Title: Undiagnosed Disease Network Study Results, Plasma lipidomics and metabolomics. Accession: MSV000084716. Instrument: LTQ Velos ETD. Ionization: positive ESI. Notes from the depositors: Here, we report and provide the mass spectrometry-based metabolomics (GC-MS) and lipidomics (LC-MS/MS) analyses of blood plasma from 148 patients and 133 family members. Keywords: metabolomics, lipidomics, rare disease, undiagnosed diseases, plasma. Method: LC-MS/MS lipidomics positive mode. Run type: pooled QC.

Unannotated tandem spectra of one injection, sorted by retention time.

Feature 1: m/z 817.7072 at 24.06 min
<mz_values>124.9995 146.9819 184.0735 185.0770 186.0779 671.6332 693.6167</mz_values>
<intensity_values>2 7 100 24 9 7 8</intensity_values>

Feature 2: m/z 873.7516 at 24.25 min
<mz_values>599.6198 634.7014 635.5328 690.6633 814.9490 815.8887 837.7806 838.8737 855.5804 856.6981</mz_values>
<intensity_values>16 17 45 32 20 17 56 46 100 45</intensity_values>

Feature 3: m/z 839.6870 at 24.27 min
<mz_values>146.9820 654.6169 655.6199 656.6238 779.6130 780.6153 839.6902</mz_values>
<intensity_values>7 9 35 77 32 100 25</intensity_values>

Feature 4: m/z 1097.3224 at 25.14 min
<mz_values>421.3545 1012.6219 1037.6366 1038.5757 1053.0458 1060.9835 1067.7375 1079.2146 1080.1389 1081.1277</mz_values>
<intensity_values>22 24 39 29 33 28 24 100 87 27</intensity_values>

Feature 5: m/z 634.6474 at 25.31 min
<mz_values>252.9478 264.7084 603.1130 603.8195 604.7435 615.7868 616.5148 617.4367</mz_values>
<intensity_values>2 94 3 21 9 100 65 3</intensity_values>

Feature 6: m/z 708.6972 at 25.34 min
<mz_values>409.3958 411.4807 632.7260 648.5059 649.4024 650.6637 663.5067 690.1108 690.7737 691.6720</mz_values>
<intensity_values>9 13 72 9 8 100 14 15 72 26</intensity_values>

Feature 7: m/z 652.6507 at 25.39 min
<mz_values>266.2846 280.3000 284.2951 297.2791 298.3105 311.2945 354.3730 368.3882 616.6406 634.6497</mz_values>
<intensity_values>6 11 12 21 19 26 9 6 6 100</intensity_values>

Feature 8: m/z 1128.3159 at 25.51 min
<mz_values>149.0452 221.0848 225.0433 281.0515 285.0100 299.0620 341.0182 355.0707 356.0716 359.0289</mz_values>
<intensity_values>78 100 73 93 47 60 78 91 39 68</intensity_values>

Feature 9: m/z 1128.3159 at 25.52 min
<mz_values>149.0452 221.0847 225.0434 239.0953 281.0515 285.0101 299.0623 341.0185 355.0707 359.0290</mz_values>
<intensity_values>70 91 64 32 77 48 64 75 100 61</intensity_values>

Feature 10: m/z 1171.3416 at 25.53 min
<mz_values>785.6002 811.9930 1097.2136 1109.0559 1111.8083 1112.8567 1114.0129 1127.2997 1153.0541 1153.8607</mz_values>
<intensity_values>36 55 34 44 31 52 32 38 85 100</intensity_values>

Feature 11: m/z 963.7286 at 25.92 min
<mz_values>291.2455 329.2924 347.2640 655.5417 656.1775 927.7682 945.7958 946.8737</mz_values>
<intensity_values>25 3 19 100 2 2 26 4</intensity_values>

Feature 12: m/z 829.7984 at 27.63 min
<mz_values>523.5984 524.5145 570.6575 571.4159 812.8016 813.7904</mz_values>
<intensity_values>41 17 100 44 5 3</intensity_values>
